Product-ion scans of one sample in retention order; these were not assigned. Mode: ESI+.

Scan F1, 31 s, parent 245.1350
Product m/z & RelativeIntensity \\
86.066 & 5 \\
100.048 & 16 \\
101.032 & 6 \\
116.042 & 4 \\
127.027 & 4 \\
128.027 & 6 \\
141.081 & 3 \\
166.064 & 5 \\
187.091 & 6 \\
200.123 & 4 \\
212.075 & 5 \\
227.087 & 3 \\
229.103 & 6 \\
245.136 & 100 \\

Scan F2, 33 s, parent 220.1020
Product m/z & RelativeIntensity \\
86.067 & 4 \\
90.026 & 33 \\
97.996 & 2 \\
116.008 & 6 \\
122.032 & 2 \\
124.052 & 4 \\
132.078 & 18 \\
142.063 & 2 \\
173.109 & 13 \\
174.111 & 2 \\
184.078 & 13 \\
201.106 & 5 \\
202.091 & 22 \\
220.102 & 100 \\

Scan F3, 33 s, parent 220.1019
Product m/z & RelativeIntensity \\
86.067 & 5 \\
90.026 & 35 \\
97.995 & 4 \\
103.049 & 3 \\
116.008 & 7 \\
124.052 & 5 \\
132.077 & 13 \\
142.064 & 3 \\
173.109 & 10 \\
184.078 & 12 \\
201.105 & 3 \\
202.088 & 17 \\
203.093 & 3 \\
220.102 & 100 \\

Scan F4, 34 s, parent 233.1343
Product m/z & RelativeIntensity \\
86.067 & 25 \\
99.992 & 4 \\
100.047 & 4 \\
126.029 & 6 \\
131.045 & 4 \\
132.078 & 24 \\
146.004 & 18 \\
187.125 & 57 \\
188.131 & 4 \\
192.015 & 18 \\
209.099 & 4 \\
215.123 & 29 \\
216.053 & 6 \\
233.135 & 100 \\

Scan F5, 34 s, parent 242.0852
Product m/z & RelativeIntensity \\
84.013 & 2 \\
84.051 & 3 \\
86.066 & 3 \\
112.011 & 4 \\
119.021 & 2 \\
120.058 & 3 \\
126.068 & 6 \\
127.026 & 12 \\
142.029 & 3 \\
196.081 & 5 \\
197.114 & 3 \\
224.076 & 11 \\
226.094 & 3 \\
242.086 & 100 \\

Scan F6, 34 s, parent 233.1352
Product m/z & RelativeIntensity \\
84.014 & 4 \\
86.067 & 30 \\
88.013 & 5 \\
118.915 & 5 \\
132.077 & 68 \\
133.083 & 6 \\
146.005 & 33 \\
148.054 & 4 \\
187.124 & 64 \\
188.133 & 7 \\
192.015 & 24 \\
215.123 & 19 \\
216.110 & 12 \\
233.134 & 100 \\

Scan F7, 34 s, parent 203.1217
Product m/z & RelativeIntensity \\
84.053 & 2 \\
86.067 & 39 \\
87.072 & 4 \\
132.078 & 100 \\
133.081 & 6 \\
157.113 & 47 \\
158.103 & 4 \\
158.135 & 2 \\
159.060 & 2 \\
166.064 & 3 \\
185.111 & 6 \\
186.073 & 3 \\
186.126 & 2 \\
203.123 & 62 \\

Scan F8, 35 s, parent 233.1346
Product m/z & RelativeIntensity \\
84.015 & 3 \\
86.066 & 12 \\
132.078 & 34 \\
142.099 & 3 \\
146.005 & 14 \\
169.111 & 5 \\
187.126 & 40 \\
188.130 & 7 \\
192.014 & 20 \\
197.112 & 4 \\
215.075 & 3 \\
215.123 & 18 \\
216.107 & 3 \\
233.135 & 100 \\

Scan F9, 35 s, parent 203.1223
Product m/z & RelativeIntensity \\
86.066 & 40 \\
129.078 & 3 \\
132.078 & 100 \\
133.081 & 6 \\
134.022 & 2 \\
156.116 & 3 \\
157.113 & 55 \\
160.026 & 2 \\
172.071 & 3 \\
176.088 & 3 \\
184.075 & 8 \\
185.080 & 3 \\
185.108 & 3 \\
203.122 & 85 \\

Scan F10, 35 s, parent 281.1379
Product m/z & RelativeIntensity \\
101.035 & 5 \\
119.023 & 6 \\
120.056 & 15 \\
135.069 & 5 \\
136.052 & 100 \\
137.057 & 8 \\
181.076 & 5 \\
182.061 & 18 \\
234.092 & 6 \\
262.047 & 6 \\
264.112 & 6 \\
265.124 & 4 \\
279.118 & 7 \\
281.137 & 79 \\

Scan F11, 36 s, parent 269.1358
Product m/z & RelativeIntensity \\
84.051 & 2 \\
101.033 & 7 \\
120.058 & 2 \\
127.016 & 3 \\
142.027 & 2 \\
168.047 & 2 \\
169.079 & 11 \\
224.122 & 2 \\
225.116 & 2 \\
237.104 & 2 \\
250.103 & 3 \\
251.083 & 2 \\
253.157 & 3 \\
269.137 & 100 \\

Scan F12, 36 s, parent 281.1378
Product m/z & RelativeIntensity \\
84.049 & 6 \\
116.044 & 8 \\
117.049 & 5 \\
119.023 & 4 \\
120.055 & 25 \\
132.042 & 9 \\
136.052 & 100 \\
137.057 & 11 \\
182.062 & 15 \\
188.053 & 5 \\
235.136 & 4 \\
236.114 & 6 \\
264.116 & 6 \\
281.138 & 89 \\

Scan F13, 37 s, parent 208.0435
Product m/z & RelativeIntensity \\
110.035 & 2 \\
125.964 & 2 \\
134.034 & 3 \\
136.056 & 3 \\
144.021 & 23 \\
145.025 & 3 \\
148.016 & 6 \\
162.035 & 100 \\
163.038 & 11 \\
190.031 & 18 \\
193.114 & 2 \\
208.044 & 23 \\

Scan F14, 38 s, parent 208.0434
Product m/z & RelativeIntensity \\
144.022 & 16 \\
148.017 & 2 \\
162.034 & 100 \\
163.037 & 8 \\
190.031 & 25 \\
208.044 & 27 \\

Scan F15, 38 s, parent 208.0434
Product m/z & RelativeIntensity \\
144.022 & 14 \\
148.018 & 3 \\
162.034 & 100 \\
163.038 & 9 \\
190.032 & 24 \\
208.044 & 27 \\

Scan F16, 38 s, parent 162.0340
Product m/z & RelativeIntensity \\
116.023 & 3 \\
134.038 & 1 \\
144.022 & 38 \\
145.025 & 4 \\
162.034 & 100 \\

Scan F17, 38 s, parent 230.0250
Product m/z & RelativeIntensity \\
84.051 & 74 \\
86.067 & 43 \\
118.062 & 36 \\
120.058 & 26 \\
126.032 & 34 \\
129.078 & 79 \\
130.062 & 64 \\
140.048 & 32 \\
141.054 & 29 \\
165.073 & 27 \\
183.128 & 29 \\
184.023 & 100 \\
212.074 & 30 \\
215.078 & 99 \\

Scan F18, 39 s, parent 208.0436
Product m/z & RelativeIntensity \\
144.021 & 16 \\
148.017 & 2 \\
162.034 & 100 \\
163.037 & 8 \\
190.032 & 28 \\
208.044 & 26 \\

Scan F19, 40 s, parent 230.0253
Product m/z & RelativeIntensity \\
84.051 & 12 \\
86.065 & 7 \\
116.043 & 4 \\
129.079 & 5 \\
130.055 & 3 \\
136.052 & 3 \\
147.089 & 8 \\
168.118 & 5 \\
183.133 & 3 \\
184.022 & 4 \\
212.073 & 3 \\
213.060 & 3 \\
215.077 & 14 \\
230.027 & 100 \\

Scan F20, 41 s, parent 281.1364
Product m/z & RelativeIntensity \\
116.044 & 5 \\
118.039 & 3 \\
120.056 & 17 \\
132.040 & 4 \\
135.065 & 3 \\
136.052 & 100 \\
137.055 & 12 \\
162.037 & 3 \\
182.061 & 9 \\
199.986 & 3 \\
235.130 & 5 \\
236.114 & 3 \\
264.109 & 4 \\
281.138 & 52 \\

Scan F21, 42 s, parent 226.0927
Product m/z & RelativeIntensity \\
101.033 & 5 \\
125.048 & 5 \\
126.031 & 22 \\
127.015 & 4 \\
144.025 & 3 \\
162.034 & 10 \\
182.100 & 5 \\
190.080 & 4 \\
207.097 & 12 \\
208.037 & 4 \\
208.084 & 7 \\
209.078 & 3 \\
217.996 & 5 \\
226.092 & 100 \\

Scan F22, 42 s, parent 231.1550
Product m/z & RelativeIntensity \\
84.050 & 5 \\
86.067 & 100 \\
117.048 & 3 \\
118.059 & 5 \\
129.081 & 5 \\
132.078 & 7 \\
147.091 & 4 \\
166.102 & 9 \\
167.106 & 5 \\
184.114 & 31 \\
185.144 & 6 \\
197.078 & 3 \\
215.084 & 3 \\
231.155 & 63 \\

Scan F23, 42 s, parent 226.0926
Product m/z & RelativeIntensity \\
82.034 & 6 \\
101.032 & 5 \\
125.045 & 5 \\
126.030 & 16 \\
127.013 & 6 \\
162.032 & 7 \\
163.064 & 4 \\
166.029 & 3 \\
190.076 & 4 \\
199.984 & 4 \\
207.097 & 11 \\
208.043 & 4 \\
208.087 & 4 \\
226.093 & 100 \\

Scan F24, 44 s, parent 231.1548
Product m/z & RelativeIntensity \\
86.067 & 100 \\
87.070 & 5 \\
132.080 & 4 \\
166.102 & 13 \\
167.104 & 3 \\
184.114 & 47 \\
185.117 & 4 \\
185.146 & 2 \\
194.100 & 2 \\
212.109 & 2 \\
214.090 & 3 \\
215.077 & 3 \\
231.156 & 46 \\

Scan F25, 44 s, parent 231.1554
Product m/z & RelativeIntensity \\
86.067 & 100 \\
87.070 & 6 \\
117.046 & 3 \\
166.102 & 16 \\
184.115 & 53 \\
185.117 & 6 \\
185.147 & 3 \\
194.100 & 5 \\
215.077 & 2 \\
231.155 & 49 \\

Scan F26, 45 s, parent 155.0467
Product m/z & RelativeIntensity \\
95.032 & 7 \\
97.961 & 5 \\
109.996 & 5 \\
113.944 & 11 \\
114.029 & 6 \\
117.029 & 6 \\
122.994 & 6 \\
129.043 & 6 \\
135.917 & 5 \\
135.991 & 5 \\
136.015 & 50 \\
137.020 & 5 \\
151.007 & 7 \\
155.047 & 100 \\

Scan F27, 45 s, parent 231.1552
Product m/z & RelativeIntensity \\
86.067 & 100 \\
87.071 & 9 \\
116.045 & 4 \\
117.049 & 3 \\
118.061 & 6 \\
166.103 & 23 \\
167.104 & 3 \\
184.114 & 45 \\
185.119 & 6 \\
185.149 & 5 \\
194.101 & 4 \\
200.050 & 5 \\
215.076 & 8 \\
231.155 & 53 \\

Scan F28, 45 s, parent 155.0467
Product m/z & RelativeIntensity \\
90.985 & 8 \\
92.978 & 6 \\
93.004 & 6 \\
110.044 & 5 \\
110.985 & 7 \\
113.940 & 5 \\
120.995 & 6 \\
123.973 & 7 \\
131.937 & 4 \\
132.076 & 7 \\
136.017 & 47 \\
144.001 & 7 \\
146.034 & 6 \\
155.046 & 100 \\

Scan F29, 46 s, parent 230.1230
Product m/z & RelativeIntensity \\
86.067 & 75 \\
87.069 & 2 \\
116.045 & 18 \\
117.045 & 2 \\
118.059 & 5 \\
148.092 & 2 \\
166.102 & 14 \\
184.114 & 37 \\
185.119 & 4 \\
185.148 & 2 \\
194.101 & 3 \\
212.107 & 2 \\
215.076 & 5 \\
230.123 & 100 \\

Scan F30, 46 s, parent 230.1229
Product m/z & RelativeIntensity \\
86.067 & 87 \\
87.071 & 3 \\
116.044 & 15 \\
118.062 & 2 \\
120.054 & 2 \\
166.102 & 17 \\
167.104 & 2 \\
184.114 & 41 \\
185.118 & 3 \\
185.144 & 3 \\
194.098 & 4 \\
200.052 & 4 \\
215.076 & 8 \\
230.123 & 100 \\

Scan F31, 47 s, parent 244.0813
Product m/z & RelativeIntensity \\
84.050 & 5 \\
86.068 & 6 \\
98.068 & 8 \\
108.017 & 6 \\
122.033 & 4 \\
123.019 & 10 \\
124.021 & 4 \\
129.077 & 9 \\
154.067 & 5 \\
200.085 & 4 \\
208.083 & 5 \\
215.109 & 5 \\
226.095 & 7 \\
244.083 & 100 \\

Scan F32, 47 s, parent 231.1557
Product m/z & RelativeIntensity \\
86.066 & 100 \\
87.071 & 6 \\
116.045 & 5 \\
117.049 & 3 \\
118.062 & 3 \\
166.102 & 14 \\
167.106 & 3 \\
184.115 & 43 \\
185.145 & 3 \\
194.100 & 4 \\
200.053 & 6 \\
215.076 & 13 \\
216.082 & 4 \\
231.155 & 37 \\

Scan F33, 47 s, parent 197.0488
Product m/z & RelativeIntensity \\
95.032 & 2 \\
97.047 & 2 \\
112.061 & 2 \\
120.055 & 2 \\
122.008 & 2 \\
140.022 & 35 \\
141.031 & 2 \\
151.067 & 3 \\
153.080 & 1 \\
158.034 & 3 \\
168.039 & 1 \\
179.040 & 2 \\
182.024 & 7 \\
197.049 & 100 \\

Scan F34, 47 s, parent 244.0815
Product m/z & RelativeIntensity \\
84.019 & 4 \\
84.054 & 4 \\
86.067 & 4 \\
108.017 & 14 \\
112.048 & 5 \\
123.019 & 9 \\
130.063 & 7 \\
180.082 & 6 \\
198.098 & 4 \\
207.084 & 5 \\
220.111 & 7 \\
225.104 & 4 \\
226.094 & 5 \\
244.083 & 100 \\

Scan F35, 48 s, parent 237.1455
Product m/z & RelativeIntensity \\
83.019 & 11 \\
84.051 & 20 \\
121.052 & 12 \\
137.084 & 46 \\
138.030 & 33 \\
142.025 & 16 \\
157.064 & 11 \\
181.119 & 17 \\
192.046 & 34 \\
197.047 & 15 \\
218.037 & 14 \\
220.086 & 12 \\
220.123 & 12 \\
237.144 & 100 \\

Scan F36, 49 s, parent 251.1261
Product m/z & RelativeIntensity \\
80.017 & 11 \\
120.053 & 14 \\
130.026 & 11 \\
166.066 & 13 \\
175.063 & 9 \\
180.081 & 9 \\
187.105 & 8 \\
206.096 & 7 \\
207.098 & 9 \\
217.038 & 7 \\
233.081 & 10 \\
233.113 & 28 \\
235.131 & 12 \\
251.125 & 100 \\

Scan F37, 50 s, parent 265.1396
Product m/z & RelativeIntensity \\
84.052 & 3 \\
84.999 & 2 \\
101.030 & 3 \\
117.049 & 2 \\
146.044 & 2 \\
152.046 & 2 \\
165.081 & 18 \\
165.126 & 2 \\
166.084 & 6 \\
199.984 & 2 \\
220.046 & 2 \\
220.078 & 3 \\
263.124 & 2 \\
265.141 & 100 \\

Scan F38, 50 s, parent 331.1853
Product m/z & RelativeIntensity \\
84.051 & 25 \\
86.067 & 23 \\
120.055 & 27 \\
129.078 & 38 \\
185.146 & 45 \\
186.104 & 69 \\
199.087 & 22 \\
213.142 & 100 \\
214.101 & 39 \\
215.124 & 24 \\
287.097 & 20 \\
297.103 & 29 \\
329.172 & 29 \\
329.196 & 26 \\

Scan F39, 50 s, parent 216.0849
Product m/z & RelativeIntensity \\
86.067 & 17 \\
87.961 & 14 \\
96.015 & 36 \\
121.039 & 62 \\
122.044 & 20 \\
132.058 & 12 \\
135.983 & 12 \\
152.999 & 19 \\
169.079 & 11 \\
189.027 & 13 \\
198.060 & 11 \\
198.087 & 15 \\
199.086 & 13 \\
216.086 & 100 \\

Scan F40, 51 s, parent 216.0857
Product m/z & RelativeIntensity \\
96.014 & 27 \\
110.949 & 15 \\
121.040 & 66 \\
122.041 & 25 \\
125.070 & 12 \\
129.080 & 14 \\
130.977 & 13 \\
132.058 & 15 \\
179.087 & 11 \\
192.094 & 12 \\
193.022 & 10 \\
197.064 & 14 \\
198.094 & 36 \\
216.086 & 100 \\

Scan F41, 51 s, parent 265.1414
Product m/z & RelativeIntensity \\
86.067 & 2 \\
101.031 & 4 \\
120.056 & 3 \\
123.067 & 3 \\
129.079 & 2 \\
149.085 & 2 \\
150.035 & 2 \\
165.080 & 17 \\
166.078 & 2 \\
200.053 & 2 \\
243.030 & 2 \\
244.091 & 2 \\
263.130 & 2 \\
265.142 & 100 \\

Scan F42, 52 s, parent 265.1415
Product m/z & RelativeIntensity \\
84.051 & 2 \\
120.056 & 3 \\
123.067 & 1 \\
125.041 & 1 \\
132.059 & 1 \\
140.050 & 2 \\
147.068 & 2 \\
150.033 & 1 \\
165.081 & 17 \\
166.083 & 1 \\
181.008 & 1 \\
194.027 & 1 \\
263.125 & 1 \\
265.142 & 100 \\

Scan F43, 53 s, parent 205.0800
Product m/z & RelativeIntensity \\
115.029 & 4 \\
118.038 & 9 \\
130.039 & 3 \\
132.056 & 5 \\
142.042 & 3 \\
143.049 & 4 \\
144.058 & 14 \\
146.037 & 41 \\
147.041 & 3 \\
159.070 & 8 \\
170.041 & 4 \\
188.052 & 100 \\
189.056 & 10 \\
205.080 & 11 \\

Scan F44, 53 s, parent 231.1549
Product m/z & RelativeIntensity \\
86.067 & 55 \\
87.070 & 9 \\
116.045 & 19 \\
117.047 & 10 \\
132.078 & 27 \\
166.102 & 46 \\
167.105 & 5 \\
184.114 & 96 \\
185.118 & 13 \\
185.145 & 18 \\
194.100 & 5 \\
215.078 & 7 \\
229.142 & 5 \\
231.156 & 100 \\

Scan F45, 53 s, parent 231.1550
Product m/z & RelativeIntensity \\
84.049 & 4 \\
86.066 & 40 \\
87.068 & 3 \\
116.045 & 11 \\
117.049 & 7 \\
118.058 & 3 \\
132.078 & 25 \\
166.102 & 23 \\
184.114 & 78 \\
185.115 & 7 \\
185.145 & 15 \\
186.151 & 4 \\
212.074 & 3 \\
231.156 & 100 \\

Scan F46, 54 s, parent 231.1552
Product m/z & RelativeIntensity \\
86.066 & 52 \\
87.070 & 6 \\
116.045 & 10 \\
117.048 & 13 \\
118.061 & 3 \\
132.078 & 30 \\
148.090 & 3 \\
166.102 & 11 \\
167.104 & 3 \\
184.115 & 52 \\
185.119 & 8 \\
185.147 & 12 \\
213.139 & 3 \\
231.156 & 100 \\

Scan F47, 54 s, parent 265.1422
Product m/z & RelativeIntensity \\
83.019 & 1 \\
120.055 & 3 \\
123.067 & 2 \\
129.079 & 1 \\
150.038 & 1 \\
151.073 & 1 \\
165.082 & 23 \\
166.083 & 3 \\
167.085 & 1 \\
183.093 & 1 \\
207.096 & 1 \\
220.063 & 1 \\
248.077 & 1 \\
265.141 & 100 \\

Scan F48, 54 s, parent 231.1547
Product m/z & RelativeIntensity \\
84.051 & 2 \\
86.066 & 51 \\
87.070 & 4 \\
116.045 & 7 \\
117.049 & 7 \\
130.062 & 2 \\
132.078 & 21 \\
166.101 & 13 \\
184.081 & 2 \\
184.113 & 37 \\
185.117 & 4 \\
185.146 & 13 \\
213.144 & 4 \\
231.156 & 100 \\

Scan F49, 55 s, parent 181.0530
Product m/z & RelativeIntensity \\
86.067 & 6 \\
87.017 & 1 \\
96.945 & 1 \\
97.937 & 2 \\
124.026 & 30 \\
129.077 & 4 \\
130.083 & 3 \\
137.999 & 1 \\
142.938 & 2 \\
156.994 & 2 \\
159.947 & 3 \\
163.044 & 1 \\
164.050 & 2 \\
181.054 & 100 \\

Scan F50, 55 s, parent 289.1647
Product m/z & RelativeIntensity \\
81.003 & 3 \\
84.049 & 3 \\
86.068 & 4 \\
101.032 & 5 \\
110.038 & 3 \\
110.075 & 3 \\
120.056 & 3 \\
159.056 & 3 \\
189.103 & 4 \\
196.089 & 9 \\
197.044 & 4 \\
235.098 & 2 \\
278.808 & 2 \\
289.164 & 100 \\

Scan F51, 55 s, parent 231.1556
Product m/z & RelativeIntensity \\
86.067 & 50 \\
87.070 & 4 \\
116.045 & 3 \\
117.049 & 5 \\
132.078 & 14 \\
133.080 & 3 \\
166.103 & 8 \\
168.118 & 2 \\
184.114 & 33 \\
185.119 & 6 \\
185.146 & 14 \\
186.151 & 2 \\
213.143 & 2 \\
231.156 & 100 \\

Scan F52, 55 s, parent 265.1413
Product m/z & RelativeIntensity \\
83.018 & 1 \\
86.067 & 1 \\
101.031 & 2 \\
120.055 & 6 \\
123.066 & 4 \\
134.042 & 1 \\
165.082 & 20 \\
166.084 & 3 \\
173.085 & 1 \\
203.095 & 1 \\
220.116 & 1 \\
246.098 & 1 \\
248.130 & 1 \\
265.142 & 100 \\

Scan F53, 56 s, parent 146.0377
Product m/z & RelativeIntensity \\
75.057 & 7 \\
81.040 & 7 \\
84.048 & 8 \\
85.932 & 7 \\
86.066 & 27 \\
91.024 & 9 \\
102.026 & 8 \\
118.040 & 100 \\
119.043 & 25 \\
121.995 & 9 \\
130.062 & 7 \\
131.932 & 7 \\
132.058 & 7 \\
146.036 & 79 \\

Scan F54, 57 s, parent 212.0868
Product m/z & RelativeIntensity \\
84.929 & 15 \\
86.067 & 9 \\
99.045 & 9 \\
121.058 & 10 \\
125.964 & 17 \\
126.041 & 12 \\
143.070 & 7 \\
149.085 & 9 \\
149.976 & 12 \\
176.969 & 12 \\
177.071 & 10 \\
194.075 & 40 \\
195.036 & 10 \\
212.087 & 100 \\

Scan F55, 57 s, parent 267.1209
Product m/z & RelativeIntensity \\
84.049 & 8 \\
113.029 & 9 \\
120.057 & 73 \\
151.063 & 8 \\
152.069 & 10 \\
162.070 & 9 \\
165.082 & 15 \\
166.065 & 27 \\
222.100 & 8 \\
249.101 & 10 \\
249.143 & 10 \\
250.106 & 14 \\
265.140 & 48 \\
267.121 & 100 \\

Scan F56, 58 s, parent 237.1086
Product m/z & RelativeIntensity \\
83.019 & 8 \\
101.032 & 16 \\
114.029 & 11 \\
120.057 & 24 \\
123.018 & 14 \\
137.083 & 44 \\
142.027 & 37 \\
163.103 & 8 \\
166.066 & 100 \\
167.066 & 9 \\
192.047 & 10 \\
200.061 & 9 \\
218.076 & 46 \\
237.107 & 42 \\

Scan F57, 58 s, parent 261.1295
Product m/z & RelativeIntensity \\
84.016 & 22 \\
86.066 & 45 \\
87.070 & 16 \\
101.032 & 13 \\
114.034 & 17 \\
118.062 & 15 \\
132.082 & 23 \\
200.057 & 18 \\
215.124 & 17 \\
218.030 & 17 \\
238.966 & 14 \\
243.056 & 14 \\
246.106 & 14 \\
261.128 & 100 \\

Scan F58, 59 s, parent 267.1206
Product m/z & RelativeIntensity \\
82.035 & 12 \\
120.055 & 84 \\
152.051 & 11 \\
163.075 & 9 \\
166.065 & 46 \\
167.075 & 16 \\
169.078 & 9 \\
175.103 & 10 \\
214.102 & 9 \\
233.115 & 10 \\
251.089 & 10 \\
258.095 & 8 \\
265.140 & 18 \\
267.119 & 100 \\

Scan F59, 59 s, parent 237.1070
Product m/z & RelativeIntensity \\
83.018 & 11 \\
115.015 & 10 \\
120.055 & 44 \\
123.020 & 19 \\
137.084 & 31 \\
142.026 & 62 \\
149.040 & 8 \\
150.043 & 32 \\
166.066 & 100 \\
191.096 & 14 \\
213.091 & 8 \\
218.074 & 42 \\
219.089 & 14 \\
221.068 & 10 \\

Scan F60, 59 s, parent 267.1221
Product m/z & RelativeIntensity \\
86.066 & 16 \\
103.030 & 13 \\
120.056 & 100 \\
121.056 & 18 \\
136.056 & 11 \\
163.068 & 11 \\
164.048 & 12 \\
166.068 & 33 \\
167.061 & 17 \\
175.106 & 11 \\
221.117 & 24 \\
249.052 & 11 \\
249.108 & 14 \\
265.137 & 23 \\

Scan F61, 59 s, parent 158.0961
Product m/z & RelativeIntensity \\
84.014 & 6 \\
97.941 & 7 \\
106.964 & 8 \\
112.083 & 9 \\
114.948 & 6 \\
130.040 & 12 \\
131.089 & 4 \\
132.056 & 15 \\
134.086 & 5 \\
135.001 & 5 \\
140.085 & 52 \\
142.038 & 6 \\
144.008 & 5 \\
158.096 & 100 \\

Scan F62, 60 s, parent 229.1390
Product m/z & RelativeIntensity \\
86.067 & 65 \\
87.070 & 4 \\
116.045 & 100 \\
117.048 & 7 \\
166.102 & 8 \\
182.066 & 2 \\
182.111 & 3 \\
184.114 & 29 \\
185.120 & 3 \\
229.139 & 85 \\

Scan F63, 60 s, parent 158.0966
Product m/z & RelativeIntensity \\
78.986 & 6 \\
82.035 & 6 \\
85.034 & 4 \\
106.967 & 11 \\
111.055 & 4 \\
126.931 & 4 \\
130.043 & 7 \\
132.057 & 8 \\
140.085 & 100 \\
141.069 & 6 \\
141.089 & 5 \\
143.051 & 5 \\
145.919 & 5 \\
158.097 & 100 \\

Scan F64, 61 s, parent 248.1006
Product m/z & RelativeIntensity \\
86.068 & 4 \\
123.015 & 3 \\
158.956 & 3 \\
176.971 & 5 \\
194.080 & 3 \\
202.054 & 9 \\
202.079 & 3 \\
215.065 & 21 \\
216.067 & 7 \\
217.077 & 7 \\
230.088 & 19 \\
231.092 & 5 \\
232.099 & 5 \\
248.100 & 100 \\

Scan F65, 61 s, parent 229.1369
Product m/z & RelativeIntensity \\
84.051 & 2 \\
86.066 & 47 \\
87.069 & 2 \\
116.045 & 100 \\
117.046 & 5 \\
166.102 & 7 \\
182.110 & 3 \\
184.115 & 22 \\
185.115 & 3 \\
229.140 & 74 \\

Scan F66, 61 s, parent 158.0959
Product m/z & RelativeIntensity \\
84.013 & 6 \\
106.966 & 12 \\
112.086 & 11 \\
113.092 & 4 \\
116.952 & 4 \\
117.037 & 4 \\
127.036 & 4 \\
128.927 & 5 \\
140.029 & 3 \\
140.084 & 100 \\
141.084 & 3 \\
147.015 & 3 \\
150.930 & 3 \\
158.097 & 98 \\

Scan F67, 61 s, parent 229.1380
Product m/z & RelativeIntensity \\
86.067 & 48 \\
87.071 & 4 \\
116.044 & 98 \\
117.048 & 6 \\
166.103 & 4 \\
182.109 & 2 \\
184.113 & 10 \\
229.139 & 100 \\

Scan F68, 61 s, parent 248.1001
Product m/z & RelativeIntensity \\
127.012 & 6 \\
188.037 & 4 \\
188.065 & 4 \\
194.982 & 4 \\
202.056 & 11 \\
203.055 & 3 \\
204.076 & 4 \\
214.055 & 9 \\
215.066 & 10 \\
217.082 & 10 \\
230.086 & 21 \\
231.093 & 4 \\
232.090 & 5 \\
248.100 & 100 \\

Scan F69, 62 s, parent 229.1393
Product m/z & RelativeIntensity \\
86.067 & 52 \\
87.069 & 3 \\
116.045 & 100 \\
117.049 & 5 \\
166.103 & 3 \\
184.114 & 6 \\
229.139 & 84 \\

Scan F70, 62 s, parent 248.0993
Product m/z & RelativeIntensity \\
118.039 & 3 \\
130.027 & 5 \\
163.017 & 3 \\
170.100 & 6 \\
202.054 & 12 \\
203.059 & 3 \\
214.055 & 4 \\
215.063 & 6 \\
216.073 & 4 \\
217.078 & 5 \\
218.090 & 4 \\
230.089 & 8 \\
231.096 & 4 \\
248.100 & 100 \\

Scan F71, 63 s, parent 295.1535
Product m/z & RelativeIntensity \\
84.049 & 7 \\
86.067 & 74 \\
120.056 & 15 \\
123.020 & 7 \\
136.053 & 10 \\
149.085 & 14 \\
164.071 & 9 \\
166.065 & 17 \\
177.082 & 15 \\
182.062 & 22 \\
197.026 & 7 \\
277.107 & 16 \\
293.156 & 11 \\
295.153 & 100 \\

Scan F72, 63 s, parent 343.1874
Product m/z & RelativeIntensity \\
116.045 & 14 \\
119.023 & 9 \\
136.052 & 100 \\
213.107 & 9 \\
229.141 & 17 \\
233.053 & 10 \\
239.132 & 13 \\
251.062 & 15 \\
267.124 & 12 \\
285.125 & 10 \\
309.007 & 9 \\
309.133 & 24 \\
325.178 & 11 \\
341.176 & 15 \\

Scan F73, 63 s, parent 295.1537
Product m/z & RelativeIntensity \\
84.052 & 5 \\
86.066 & 60 \\
120.056 & 14 \\
177.084 & 15 \\
182.062 & 16 \\
182.110 & 7 \\
195.093 & 8 \\
223.062 & 7 \\
231.099 & 8 \\
276.121 & 6 \\
277.103 & 27 \\
293.112 & 8 \\
293.141 & 23 \\
295.154 & 100 \\

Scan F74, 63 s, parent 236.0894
Product m/z & RelativeIntensity \\
120.055 & 22 \\
130.061 & 4 \\
137.083 & 9 \\
150.042 & 11 \\
162.044 & 6 \\
166.067 & 16 \\
176.026 & 6 \\
190.077 & 16 \\
192.080 & 4 \\
200.070 & 14 \\
218.076 & 56 \\
219.074 & 9 \\
220.081 & 4 \\
236.088 & 100 \\

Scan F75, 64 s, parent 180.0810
Product m/z & RelativeIntensity \\
101.988 & 2 \\
118.061 & 4 \\
119.037 & 2 \\
124.025 & 100 \\
136.009 & 2 \\
138.003 & 2 \\
139.019 & 2 \\
142.038 & 7 \\
146.017 & 2 \\
156.091 & 2 \\
160.056 & 3 \\
180.081 & 89 \\

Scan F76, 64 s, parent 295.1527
Product m/z & RelativeIntensity \\
84.051 & 28 \\
86.067 & 86 \\
87.070 & 13 \\
120.056 & 23 \\
139.067 & 11 \\
150.070 & 11 \\
164.067 & 14 \\
166.064 & 21 \\
175.064 & 12 \\
231.099 & 14 \\
275.120 & 10 \\
277.108 & 20 \\
293.140 & 14 \\
295.156 & 100 \\

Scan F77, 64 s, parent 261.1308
Product m/z & RelativeIntensity \\
86.029 & 12 \\
86.067 & 100 \\
126.982 & 25 \\
132.079 & 75 \\
159.068 & 15 \\
160.093 & 13 \\
162.055 & 21 \\
198.090 & 16 \\
214.039 & 12 \\
217.096 & 14 \\
220.075 & 17 \\
244.107 & 14 \\
245.079 & 12 \\
261.131 & 94 \\

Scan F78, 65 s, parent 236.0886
Product m/z & RelativeIntensity \\
84.050 & 3 \\
115.014 & 3 \\
123.022 & 3 \\
137.087 & 3 \\
148.054 & 4 \\
149.040 & 3 \\
150.043 & 11 \\
166.066 & 3 \\
177.035 & 3 \\
178.016 & 3 \\
190.080 & 6 \\
218.075 & 34 \\
219.081 & 4 \\
236.088 & 100 \\

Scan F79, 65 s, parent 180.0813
Product m/z & RelativeIntensity \\
80.020 & 5 \\
83.019 & 3 \\
84.051 & 7 \\
111.018 & 6 \\
121.037 & 4 \\
123.020 & 4 \\
124.025 & 76 \\
126.028 & 4 \\
126.989 & 4 \\
129.083 & 5 \\
137.058 & 4 \\
147.046 & 4 \\
159.030 & 4 \\
180.082 & 100 \\

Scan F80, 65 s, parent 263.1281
Product m/z & RelativeIntensity \\
84.051 & 16 \\
86.067 & 100 \\
116.046 & 15 \\
130.062 & 21 \\
133.084 & 21 \\
149.033 & 18 \\
150.036 & 32 \\
159.067 & 19 \\
166.044 & 15 \\
221.059 & 22 \\
227.111 & 20 \\
240.134 & 20 \\
245.077 & 36 \\
263.130 & 52 \\

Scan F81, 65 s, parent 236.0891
Product m/z & RelativeIntensity \\
112.060 & 2 \\
123.016 & 3 \\
137.082 & 2 \\
150.043 & 6 \\
162.047 & 4 \\
166.066 & 2 \\
176.030 & 2 \\
189.019 & 2 \\
200.061 & 4 \\
201.061 & 2 \\
212.129 & 3 \\
218.076 & 29 \\
219.097 & 2 \\
236.088 & 100 \\

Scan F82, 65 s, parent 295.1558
Product m/z & RelativeIntensity \\
86.067 & 64 \\
116.045 & 25 \\
120.054 & 37 \\
136.040 & 18 \\
164.075 & 22 \\
166.065 & 20 \\
177.086 & 32 \\
182.061 & 26 \\
182.110 & 36 \\
195.089 & 20 \\
231.104 & 18 \\
279.132 & 23 \\
293.109 & 14 \\
295.154 & 100 \\

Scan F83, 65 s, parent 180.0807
Product m/z & RelativeIntensity \\
84.052 & 5 \\
86.066 & 4 \\
106.002 & 4 \\
114.039 & 3 \\
119.048 & 7 \\
124.025 & 47 \\
129.076 & 4 \\
133.092 & 3 \\
146.025 & 4 \\
156.995 & 6 \\
158.055 & 4 \\
159.014 & 4 \\
165.027 & 4 \\
180.081 & 100 \\

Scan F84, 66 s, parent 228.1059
Product m/z & RelativeIntensity \\
86.067 & 44 \\
116.045 & 100 \\
117.049 & 4 \\
152.053 & 3 \\
165.030 & 2 \\
168.081 & 4 \\
182.097 & 2 \\
192.085 & 3 \\
210.097 & 29 \\
211.095 & 5 \\
228.108 & 10 \\

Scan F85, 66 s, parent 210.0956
Product m/z & RelativeIntensity \\
83.019 & 21 \\
96.015 & 66 \\
126.983 & 47 \\
131.023 & 24 \\
140.003 & 23 \\
150.081 & 19 \\
152.052 & 17 \\
155.064 & 24 \\
164.085 & 26 \\
166.068 & 23 \\
168.081 & 22 \\
191.100 & 18 \\
192.085 & 24 \\
210.098 & 100 \\

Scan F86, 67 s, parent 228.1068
Product m/z & RelativeIntensity \\
86.066 & 30 \\
101.031 & 3 \\
116.044 & 100 \\
117.049 & 3 \\
140.084 & 3 \\
168.080 & 4 \\
182.096 & 4 \\
192.084 & 4 \\
210.096 & 42 \\
211.099 & 8 \\
228.110 & 8 \\

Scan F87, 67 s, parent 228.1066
Product m/z & RelativeIntensity \\
84.051 & 2 \\
86.066 & 37 \\
100.048 & 4 \\
101.031 & 2 \\
116.045 & 100 \\
117.042 & 2 \\
128.046 & 5 \\
166.065 & 3 \\
168.081 & 9 \\
183.046 & 2 \\
192.084 & 7 \\
210.096 & 59 \\
211.098 & 9 \\
228.109 & 17 \\

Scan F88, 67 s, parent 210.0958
Product m/z & RelativeIntensity \\
80.018 & 7 \\
96.014 & 8 \\
101.032 & 10 \\
124.056 & 7 \\
164.054 & 7 \\
166.070 & 13 \\
168.080 & 8 \\
183.056 & 7 \\
189.041 & 7 \\
191.059 & 8 \\
192.079 & 8 \\
197.039 & 9 \\
207.028 & 7 \\
210.096 & 100 \\

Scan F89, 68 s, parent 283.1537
Product m/z & RelativeIntensity \\
91.025 & 2 \\
165.033 & 2 \\
167.054 & 2 \\
176.085 & 3 \\
180.018 & 2 \\
183.093 & 15 \\
196.074 & 2 \\
215.047 & 4 \\
223.097 & 3 \\
227.114 & 2 \\
261.055 & 3 \\
281.125 & 3 \\
281.180 & 3 \\
283.153 & 100 \\

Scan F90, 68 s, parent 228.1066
Product m/z & RelativeIntensity \\
86.067 & 39 \\
100.047 & 2 \\
116.045 & 100 \\
128.045 & 4 \\
140.080 & 3 \\
152.051 & 3 \\
164.086 & 2 \\
168.081 & 5 \\
182.097 & 3 \\
192.084 & 3 \\
210.096 & 65 \\
211.045 & 2 \\
211.097 & 8 \\
228.108 & 18 \\

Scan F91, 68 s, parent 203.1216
Product m/z & RelativeIntensity \\
82.960 & 8 \\
86.067 & 59 \\
98.948 & 7 \\
132.078 & 100 \\
136.053 & 11 \\
149.015 & 8 \\
157.112 & 51 \\
172.027 & 8 \\
180.069 & 7 \\
181.026 & 8 \\
183.984 & 9 \\
188.050 & 37 \\
191.035 & 14 \\
203.123 & 39 \\

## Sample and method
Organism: Homo sapiens
Acquired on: maXis
Treatment: storage in 95% ethanol
Material: feces on swab
Data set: 20200205 FecalKit LCMS Evaluation
Keywords: fecal, swabs
